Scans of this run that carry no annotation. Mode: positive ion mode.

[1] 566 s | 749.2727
507.178, 100;
749.272, 90;
265.082, 66;
508.187, 29;
311.095, 11;
267.068, 9;
268.062, 9;
229.085, 8;
509.185, 8;
747.479, 7;
404.178, 7;
423.317, 7;
257.083, 7;
551.490, 7;
147.043, 6;
266.087, 6;
287.117, 6;
161.127, 6;
247.061, 6;
396.255, 6;
510.207, 5;
310.110, 5

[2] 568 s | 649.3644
254.118, 100;
647.264, 62;
403.188, 39;
105.033, 34;
255.122, 22;
310.109, 12;
338.102, 12;
402.180, 11;
404.194, 11;
265.084, 8;
161.133, 7;
646.286, 7;
340.120, 7;
267.063, 5;
339.106, 5;
259.098, 5;
163.149, 4;
341.117, 4;
266.087, 4;
106.036, 4;
405.195, 3;
578.210, 3

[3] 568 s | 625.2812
313.145, 100;
203.070, 46;
381.207, 38;
257.082, 30;
314.149, 23;
243.102, 23;
325.143, 15;
245.080, 15;
175.038, 13;
382.210, 12;
189.054, 11;
271.095, 10;
121.027, 8;
217.119, 8;
215.068, 8;
187.041, 8;
229.084, 7;
622.023, 7;
499.175, 7;
379.277, 7;
396.258, 7;
326.146, 7

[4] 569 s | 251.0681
251.070, 100;
196.111, 41;
197.115, 19;
180.082, 19;
181.092, 14;
184.131, 13;
234.164, 12;
149.984, 11;
165.057, 11;
185.118, 11;
184.112, 10;
119.088, 10;
222.127, 10;
121.063, 10;
194.097, 10;
155.084, 9;
120.044, 9;
215.179, 9;
194.057, 8;
105.044, 7;
192.998, 6;
195.103, 6

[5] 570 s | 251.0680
251.067, 100;
196.110, 38;
180.077, 38;
181.091, 37;
120.004, 19;
195.006, 18;
249.117, 16;
110.107, 15;
195.094, 14;
139.107, 14;
210.087, 14;
191.140, 13;
192.109, 13;
196.068, 12;
169.087, 11;
195.070, 11;
173.095, 10;
135.123, 10;
183.107, 10;
222.130, 10;
237.150, 8;
166.089, 8

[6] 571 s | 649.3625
254.117, 100;
105.033, 34;
255.120, 20;
649.361, 4;
396.254, 4;
166.049, 3;
243.102, 3;
106.036, 2;
256.123, 2

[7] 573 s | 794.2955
794.298, 100;
388.118, 30;
338.101, 26;
310.107, 26;
578.192, 18;
203.070, 18;
189.055, 15;
229.085, 15;
604.231, 15;
554.217, 14;
284.054, 9;
403.198, 9;
335.126, 9;
402.132, 8;
339.106, 8;
171.079, 7;
389.120, 6;
560.163, 6;
549.135, 6;
187.042, 6;
391.223, 6;
392.230, 6

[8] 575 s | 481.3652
481.366, 100;
479.350, 71;
251.067, 53;
194.044, 9;
189.054, 9;
149.021, 9;
269.081, 6;
353.315, 6;
252.070, 5;
353.292, 5;
183.043, 5;
213.054, 5;
273.147, 4;
229.088, 4;
161.133, 3;
453.366, 3;
479.222, 3;
265.085, 3;
175.040, 3;
478.355, 3;
173.094, 3;
295.150, 3

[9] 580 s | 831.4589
427.225, 100;
428.227, 31;
829.504, 17;
827.516, 5;
828.517, 5;
429.229, 5

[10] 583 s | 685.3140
427.224, 100;
428.228, 25;
429.233, 5;
281.077, 4;
682.501, 4;
217.121, 3;
683.502, 3;
267.062, 2;
282.081, 2

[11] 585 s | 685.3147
427.226, 100;
428.227, 42;
429.234, 6;
683.445, 5;
281.078, 4;
389.229, 4;
333.209, 3;
683.316, 3;
282.082, 3;
189.053, 2

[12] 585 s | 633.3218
631.265, 100;
405.245, 72;
189.054, 66;
403.186, 66;
255.101, 57;
229.084, 50;
334.119, 36;
163.148, 23;
269.120, 22;
406.245, 21;
335.124, 20;
251.070, 17;
203.071, 16;
577.383, 15;
404.194, 13;
243.103, 12;
256.107, 12;
281.118, 12;
267.100, 10;
121.102, 10;
230.088, 10;
396.253, 9

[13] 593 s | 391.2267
229.086, 100;
391.227, 63;
230.090, 14;
213.054, 10;
214.063, 9;
187.039, 5;
211.079, 4;
231.096, 3;
215.067, 3;
201.053, 3;
173.095, 2;
183.081, 2

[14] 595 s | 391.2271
229.085, 100;
391.227, 88;
230.090, 13;
213.054, 11;
214.061, 10;
187.039, 6;
211.078, 4;
201.053, 3;
349.144, 3;
163.147, 2;
186.065, 2;
227.074, 2

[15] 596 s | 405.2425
189.055, 100;
255.102, 67;
403.189, 40;
405.244, 33;
269.116, 31;
203.069, 26;
243.103, 25;
335.125, 21;
131.049, 16;
229.087, 12;
334.115, 11;
256.105, 11;
281.118, 10;
270.119, 10;
283.133, 10;
163.150, 8;
244.105, 8;
335.170, 8;
187.038, 8;
159.045, 7;
190.059, 7;
323.167, 7

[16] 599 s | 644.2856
644.287, 100;
338.102, 33;
310.108, 25;
265.085, 23;
339.107, 17;
324.089, 15;
403.188, 14;
284.055, 14;
340.114, 8;
311.109, 8;
577.218, 7;
424.250, 5;
242.044, 5;
298.070, 4;
147.115, 4;
266.085, 4;
404.196, 4;
295.101, 4;
229.092, 3;
255.052, 3;
245.079, 3;
366.102, 3

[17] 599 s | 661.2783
403.189, 100;
404.192, 33;
259.098, 12;
281.079, 6;
659.293, 6;
299.097, 5;
189.055, 5;
260.099, 4;
658.306, 4;
243.102, 4;
405.195, 4;
501.177, 4;
255.103, 4;
119.084, 3;
201.131, 3;
405.234, 3;
107.088, 3;
335.126, 3;
159.042, 3;
203.072, 3;
243.171, 3;
157.098, 3

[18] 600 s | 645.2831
645.283, 100;
265.083, 49;
338.102, 25;
310.106, 16;
577.215, 12;
324.085, 11;
284.056, 10;
339.109, 10;
266.087, 8;
576.212, 7;
311.110, 6;
340.113, 6;
533.156, 6;
403.187, 6;
310.069, 5;
578.225, 5;
366.112, 4;
298.072, 4;
335.123, 4;
242.048, 4;
521.159, 3;
325.094, 3

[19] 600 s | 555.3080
555.305, 100;
335.124, 68;
499.175, 33;
338.103, 30;
310.105, 24;
253.081, 22;
443.115, 17;
500.170, 17;
517.251, 13;
257.079, 11;
280.059, 11;
252.071, 10;
284.056, 10;
243.103, 10;
444.125, 9;
186.037, 9;
553.365, 8;
233.122, 8;
336.129, 8;
203.179, 8;
337.154, 8;
340.116, 8

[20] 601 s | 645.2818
645.283, 100;
265.083, 57;
338.103, 28;
310.107, 18;
577.216, 16;
339.107, 14;
533.154, 11;
284.054, 10;
576.209, 9;
324.086, 8;
266.085, 7;
340.120, 7;
578.225, 6;
366.104, 6;
560.225, 6;
310.070, 5;
559.208, 5;
334.118, 5;
311.106, 5;
322.106, 5;
335.123, 5;
521.160, 4

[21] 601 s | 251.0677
251.065, 100;
93.070, 12;
172.114, 9;
97.100, 9;
239.866, 8;
141.090, 8;
193.127, 8;
215.149, 7;
235.137, 6;
167.015, 6;
147.112, 6

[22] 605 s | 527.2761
527.277, 100;
425.207, 13;
189.054, 9;
426.221, 6;
161.131, 4;
159.118, 3;
367.153, 2;
267.105, 2;
227.032, 2;
131.050, 2;
244.103, 2;
228.034, 2;
205.045, 2;
190.060, 2;
281.077, 2;
297.072, 2;
145.104, 1;
272.054, 1;
525.380, 1;
255.110, 1;
299.272, 1;
195.098, 1

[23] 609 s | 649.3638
254.118, 100;
105.033, 29;
255.121, 22;
649.364, 5;
396.253, 5

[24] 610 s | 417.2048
417.205, 100;
259.098, 13;
161.131, 3;
415.185, 3;
190.060, 3;
415.317, 3;
401.332, 2;
95.088, 2;
255.103, 2;
229.098, 2;
394.679, 2;
415.268, 2;
199.154, 2;
359.298, 2;
397.305, 2;
119.085, 2;
342.692, 2;
151.142, 2;
303.032, 2;
145.050, 2;
268.276, 2;
146.109, 2

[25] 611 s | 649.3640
254.118, 100;
105.033, 36;
255.122, 15;
396.259, 5;
405.241, 3;
243.103, 3;
397.255, 3;
647.464, 3;
166.047, 2;
257.082, 2;
406.245, 2;
338.100, 2

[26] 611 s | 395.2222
395.222, 100;
393.197, 12;
209.077, 10;
163.149, 9;
221.114, 8;
363.159, 8;
147.030, 8;
337.186, 7;
147.118, 7;
269.186, 7;
145.104, 7;
229.091, 7;
257.117, 7;
185.067, 7;
393.302, 7;
187.069, 7;
193.195, 7;
393.248, 6;
203.065, 6;
235.148, 6;
172.080, 6;
318.006, 6

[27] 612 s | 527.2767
527.276, 100;
425.208, 17;
365.136, 7;
161.134, 7;
426.214, 6;
366.143, 2;
119.085, 2;
189.053, 2;
281.081, 2;
265.082, 1;
205.046, 1;
267.105, 1;
231.100, 1;
187.038, 1;
282.078, 1;
159.043, 1;
525.368, 1;
162.135, 1;
133.102, 1;
243.109, 1;
217.119, 1;
190.056, 1

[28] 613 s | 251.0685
251.071, 100;
195.072, 22;
235.164, 20;
234.128, 14;
97.065, 13;
235.141, 13;
105.035, 12;
168.977, 12;
179.991, 11;
175.029, 11;
178.083, 10;
208.107, 10;
141.021, 9;
177.049, 7;
154.060, 5;
145.100, 4

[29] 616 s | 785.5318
427.226, 100;
428.231, 31;
381.297, 24;
265.084, 14;
429.229, 5;
382.298, 3;
266.090, 3;
383.226, 3;
381.220, 3;
445.232, 2;
492.330, 2;
527.268, 2;
783.292, 2;
159.116, 2;
425.216, 2;
396.254, 2

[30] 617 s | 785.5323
427.225, 100;
265.085, 17;
428.234, 16;
166.049, 10;
313.141, 9;
783.494, 8;
229.083, 8;
429.251, 8;
381.305, 7;
161.131, 7;
396.254, 5;
253.086, 5;
782.303, 5;
785.534, 5;
327.161, 5;
267.061, 5;
121.101, 5;
381.204, 4;
493.123, 4;
524.362, 4;
212.111, 4;
219.118, 4

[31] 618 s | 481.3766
481.373, 100;
251.066, 22;
479.352, 14;
269.082, 5;
189.055, 4;
252.072, 4;
133.104, 3;
463.360, 3;
229.084, 3;
135.082, 2;
203.066, 2;
479.221, 2;
255.111, 2;
176.115, 2;
285.047, 2;
187.047, 2;
271.209, 2;
163.148, 2;
193.108, 1;
229.162, 1;
293.136, 1;
425.400, 1

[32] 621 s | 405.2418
405.241, 100;
243.102, 36;
244.105, 8;
227.069, 6;
189.053, 5;
403.187, 3;
197.060, 2;
334.118, 2;
211.077, 2;
161.132, 2;
214.060, 2;
228.073, 2;
199.075, 2;
213.054, 2;
229.081, 1;
281.124, 1;
225.089, 1;
269.117, 1;
357.179, 1;
335.122, 1;
131.048, 1;
230.092, 1

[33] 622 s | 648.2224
648.224, 100;
338.102, 67;
340.119, 49;
405.245, 41;
310.108, 39;
339.109, 18;
311.126, 14;
243.098, 12;
189.056, 12;
310.070, 9;
254.120, 9;
298.070, 8;
255.103, 7;
285.060, 7;
105.029, 7;
245.114, 6;
284.053, 6;
250.260, 6;
259.091, 6;
646.314, 6;
280.059, 6;
325.128, 6

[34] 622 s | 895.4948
637.409, 100;
638.413, 38;
577.386, 34;
639.413, 11;
893.558, 9;
578.393, 7;
267.063, 5;
217.121, 5;
475.316, 4;
189.053, 4;
892.311, 4;
638.355, 3;
891.327, 3;
157.106, 3;
484.359, 3;
891.545, 3;
338.099, 3;
227.029, 3;
310.101, 3;
259.093, 3;
483.348, 3;
875.556, 3

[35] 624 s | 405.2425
405.242, 100;
243.101, 26;
227.070, 6;
244.105, 5;
335.125, 3;
373.217, 3;
211.073, 3;
403.189, 2;
189.052, 2;
334.119, 2;
281.116, 2;
403.226, 1;
357.183, 1;
203.068, 1;
197.060, 1;
213.055, 1;
243.063, 1;
185.059, 1;
374.227, 1;
228.074, 1;
229.086, 1;
255.103, 1

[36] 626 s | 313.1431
313.145, 100;
257.082, 61;
271.263, 47;
271.094, 21;
272.268, 19;
239.183, 18;
243.068, 18;
237.099, 16;
201.094, 16;
289.266, 15;
229.087, 14;
228.089, 14;
280.055, 13;
213.052, 13;
298.094, 13;
293.197, 12;
121.100, 12;
203.033, 12;
252.066, 11;
255.055, 11;
311.122, 11;
282.148, 10

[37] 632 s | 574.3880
345.242, 100;
396.255, 51;
217.121, 48;
349.142, 39;
243.172, 36;
166.049, 34;
125.058, 22;
81.031, 19;
574.388, 19;
360.229, 19;
121.030, 17;
346.244, 17;
218.121, 13;
397.257, 11;
261.183, 10;
251.069, 10;
572.368, 10;
161.130, 9;
328.193, 7;
331.190, 7;
150.053, 6;
219.123, 6

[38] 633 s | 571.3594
217.120, 100;
345.241, 93;
360.227, 40;
243.171, 36;
361.230, 31;
289.177, 28;
331.191, 19;
81.031, 17;
346.249, 16;
218.120, 15;
396.257, 13;
571.362, 11;
125.058, 10;
568.571, 8;
290.190, 8;
327.169, 8;
250.180, 7;
234.162, 7;
121.060, 7;
163.144, 7;
185.097, 6;
361.954, 6

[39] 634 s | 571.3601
345.242, 100;
217.121, 95;
243.171, 51;
289.178, 39;
360.229, 33;
125.057, 32;
81.031, 20;
331.193, 19;
121.028, 19;
361.233, 19;
244.172, 15;
346.250, 14;
569.382, 13;
332.194, 11;
161.134, 11;
135.118, 10;
553.348, 10;
568.374, 10;
149.132, 8;
371.257, 8;
123.122, 8;
163.151, 8

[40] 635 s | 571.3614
217.118, 100;
345.240, 88;
331.190, 25;
412.249, 24;
360.233, 23;
81.030, 20;
243.170, 19;
218.127, 14;
346.244, 14;
361.236, 13;
289.182, 12;
294.080, 12;
133.025, 10;
310.108, 10;
362.252, 10;
554.349, 10;
292.162, 10;
327.146, 10;
345.070, 10;
396.260, 9;
568.600, 9;
291.158, 9

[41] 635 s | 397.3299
397.331, 100;
395.330, 6;
193.088, 6;
395.178, 6;
379.319, 5;
251.182, 5;
229.087, 5;
253.190, 4;
328.192, 4;
395.233, 4;
173.161, 4;
133.103, 3;
395.373, 3;
124.048, 3;
125.132, 3;
149.134, 3;
121.029, 3;
309.184, 3;
368.276, 3;
107.086, 3;
204.197, 3;
166.052, 3

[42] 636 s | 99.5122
97.009, 100;
79.000, 37;
98.007, 17;
88.005, 15

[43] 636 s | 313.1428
313.145, 100;
258.085, 37;
257.082, 34;
245.077, 25;
311.157, 21;
243.062, 21;
271.096, 15;
227.071, 12;
280.073, 11;
159.116, 11;
157.105, 10;
215.033, 10;
119.086, 10;
200.046, 10;
214.059, 10;
203.026, 9;
187.037, 9;
241.048, 9;
229.090, 8;
257.003, 8;
175.043, 8;
272.101, 8

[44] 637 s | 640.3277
396.254, 100;
166.050, 70;
640.328, 67;
203.071, 37;
397.257, 25;
121.029, 9;
167.053, 9;
150.054, 9;
328.191, 8;
175.039, 8;
398.263, 6;
187.038, 5;
234.112, 5;
204.073, 4;
163.148, 4;
161.132, 4;
151.059, 3;
206.153, 3;
81.069, 3;
245.082, 2

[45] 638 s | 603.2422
267.063, 100;
313.053, 28;
603.241, 23;
345.241, 19;
268.068, 18;
349.143, 11;
281.078, 10;
217.120, 9;
314.056, 8;
243.167, 7;
225.052, 6;
243.099, 6;
346.240, 5;
121.028, 4;
109.102, 4;
269.072, 4;
244.105, 4;
137.021, 4;
350.152, 3;
585.228, 3;
128.062, 3;
163.076, 3

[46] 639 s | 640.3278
166.050, 100;
396.253, 99;
640.326, 55;
203.071, 49;
397.255, 46;
121.028, 23;
234.116, 14;
150.055, 13;
328.192, 12;
175.038, 10;
217.121, 9;
187.039, 7;
121.100, 6;
163.149, 6;
637.339, 5;
204.073, 5;
243.103, 5;
398.248, 5;
206.156, 4;
396.197, 4;
133.101, 4;
419.189, 4

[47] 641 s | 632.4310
629.400, 100;
396.251, 51;
166.048, 38;
121.028, 38;
630.412, 37;
632.431, 33;
328.192, 23;
161.134, 20;
397.269, 17;
189.053, 14;
234.192, 11;
335.125, 10;
615.505, 10;
574.383, 9;
613.432, 9;
239.179, 9;
452.292, 8;
403.230, 7;
135.115, 7;
407.228, 7;
75.097, 7;
311.122, 7

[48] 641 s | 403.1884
335.127, 100;
403.194, 74;
334.121, 60;
345.242, 33;
203.075, 32;
161.129, 26;
401.348, 23;
81.069, 21;
82.945, 21;
213.055, 21;
336.124, 21;
163.148, 20;
294.113, 19;
229.093, 16;
243.183, 16;
243.105, 16;
275.012, 16;
128.061, 15;
236.086, 15;
373.223, 15;
145.099, 15;
385.343, 15

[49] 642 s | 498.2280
338.102, 100;
310.108, 30;
498.232, 18;
339.107, 16;
259.095, 11;
340.109, 10;
311.112, 9;
324.092, 9;
284.056, 8;
255.132, 6;
495.341, 5;
325.090, 5;
381.662, 5;
161.130, 4;
263.055, 4;
269.209, 4;
297.071, 4;
495.251, 4;
450.259, 4;
99.044, 3;
322.092, 3;
249.184, 3

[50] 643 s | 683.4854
683.476, 100;
581.415, 81;
681.442, 36;
582.424, 34;
229.091, 31;
302.099, 18;
479.350, 18;
679.356, 17;
449.235, 16;
121.027, 15;
215.029, 15;
252.177, 15;
322.129, 15;
123.038, 13;
526.188, 13;
567.284, 13;
680.481, 13;
243.103, 13;
425.210, 13;
183.079, 12;
540.740, 12;
124.118, 12

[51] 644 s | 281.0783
281.081, 100;
151.145, 19;
115.080, 15;
250.132, 15;
263.241, 15;
111.078, 12;
200.079, 12;
81.069, 11;
133.099, 11;
95.086, 11;
86.062, 10;
166.076, 10;
237.073, 10;
111.044, 10;
111.113, 10;
212.101, 10;
135.080, 10;
237.140, 9;
252.831, 9;
158.990, 9;
279.179, 9;
177.166, 9

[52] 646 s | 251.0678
251.070, 100;
166.083, 12;
184.893, 11;
243.957, 11;
180.062, 11;
195.066, 10;
196.113, 10;
178.994, 9;
227.921, 9;
127.007, 8;
203.911, 8;
231.015, 7;
158.918, 7;
134.062, 4;
210.016, 4

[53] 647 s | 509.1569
507.181, 100;
281.082, 83;
265.080, 47;
251.067, 46;
507.390, 36;
507.379, 33;
282.083, 30;
507.317, 26;
269.088, 26;
211.075, 17;
133.100, 17;
266.091, 16;
299.094, 16;
221.117, 14;
155.065, 11;
235.134, 11;
123.036, 11;
189.057, 11;
477.244, 10;
131.046, 10;
149.102, 10;
158.107, 10

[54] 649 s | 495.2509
495.251, 100;
265.083, 37;
335.124, 35;
267.099, 18;
493.343, 10;
251.067, 10;
336.135, 8;
266.096, 5;
268.105, 5;
83.085, 5;
203.068, 4;
310.103, 4;
338.104, 3;
123.042, 3;
365.158, 3;
493.249, 3;
284.056, 3;
457.373, 3;
307.192, 3;
163.034, 3;
447.355, 3;
145.104, 3

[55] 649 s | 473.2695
313.143, 100;
473.269, 33;
229.084, 21;
417.207, 19;
271.094, 14;
245.118, 14;
257.079, 13;
314.144, 13;
259.096, 12;
243.104, 9;
217.048, 9;
175.040, 8;
161.131, 7;
258.079, 7;
272.099, 6;
211.077, 6;
215.029, 6;
128.060, 5;
230.092, 5;
271.129, 5;
273.060, 5;
260.101, 4

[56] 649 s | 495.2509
495.254, 100;
335.125, 38;
251.066, 31;
265.086, 21;
267.100, 20;
181.084, 14;
336.124, 13;
213.050, 10;
493.332, 9;
493.276, 7;
123.035, 5;
365.189, 5;
131.046, 5;
223.088, 5;
238.074, 5;
493.161, 4;
95.086, 4;
137.059, 4;
338.103, 4;
453.325, 4;
191.065, 4;
239.100, 4

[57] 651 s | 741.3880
741.388, 100;
121.028, 39;
222.091, 33;
598.355, 19;
458.195, 16;
620.340, 16;
243.101, 15;
306.276, 15;
95.086, 14;
418.232, 14;
308.297, 13;
211.078, 13;
307.282, 11;
599.352, 9;
739.475, 9;
199.021, 8;
409.350, 8;
621.336, 8;
349.197, 8;
85.066, 7;
483.339, 7;
166.051, 7

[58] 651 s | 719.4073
396.254, 100;
166.050, 68;
121.028, 47;
598.354, 45;
397.253, 38;
599.355, 29;
328.192, 17;
222.091, 16;
149.001, 15;
219.103, 13;
150.055, 11;
719.416, 11;
161.130, 10;
329.208, 10;
151.063, 9;
281.083, 9;
119.086, 9;
122.031, 9;
119.049, 8;
717.495, 8;
716.490, 7;
716.410, 7

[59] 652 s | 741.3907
741.392, 100;
121.029, 61;
306.279, 37;
243.101, 24;
418.233, 20;
151.062, 19;
148.997, 19;
307.287, 19;
346.145, 17;
308.289, 16;
458.197, 16;
285.110, 13;
428.228, 13;
459.206, 13;
739.393, 13;
739.615, 13;
222.088, 13;
390.137, 12;
173.100, 12;
279.178, 11;
177.130, 11;
571.452, 11

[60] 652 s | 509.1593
281.077, 100;
251.072, 68;
507.177, 60;
269.077, 36;
507.408, 35;
507.374, 33;
265.080, 24;
299.088, 20;
265.105, 18;
252.071, 18;
282.081, 16;
147.121, 15;
113.097, 13;
256.262, 12;
387.161, 12;
187.975, 12;
195.106, 12;
321.032, 12;
104.993, 11;
266.085, 11;
190.096, 11;
264.915, 11

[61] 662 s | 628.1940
371.102, 100;
299.063, 44;
223.064, 41;
355.070, 41;
285.010, 39;
372.101, 26;
225.045, 25;
373.094, 19;
445.122, 19;
297.082, 18;
446.121, 17;
267.001, 17;
207.033, 17;
281.051, 14;
626.286, 12;
313.141, 12;
357.071, 11;
208.029, 10;
109.101, 10;
612.464, 10;
121.029, 10;
359.020, 10

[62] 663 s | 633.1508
633.151, 100;
589.273, 37;
310.104, 23;
338.105, 18;
590.266, 11;
340.118, 8;
339.097, 8;
631.453, 7;
233.114, 6;
283.048, 6;
310.071, 6;
631.415, 6;
252.176, 6;
631.321, 6;
631.482, 6;
95.086, 6;
390.133, 5;
335.122, 5;
334.115, 5;
166.051, 5;
250.163, 5;
280.059, 5

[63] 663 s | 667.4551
667.455, 100;
345.242, 33;
665.425, 24;
333.201, 22;
665.478, 18;
389.230, 12;
346.243, 7;
243.169, 6;
125.056, 5;
335.256, 5;
161.130, 5;
334.212, 5;
349.138, 5;
664.479, 4;
121.101, 4;
507.178, 4;
81.032, 3;
437.361, 3;
665.328, 3;
228.228, 3;
331.187, 3;
390.225, 3

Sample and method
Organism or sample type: Citrus sinensis
MS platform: maXis 4G
Preparation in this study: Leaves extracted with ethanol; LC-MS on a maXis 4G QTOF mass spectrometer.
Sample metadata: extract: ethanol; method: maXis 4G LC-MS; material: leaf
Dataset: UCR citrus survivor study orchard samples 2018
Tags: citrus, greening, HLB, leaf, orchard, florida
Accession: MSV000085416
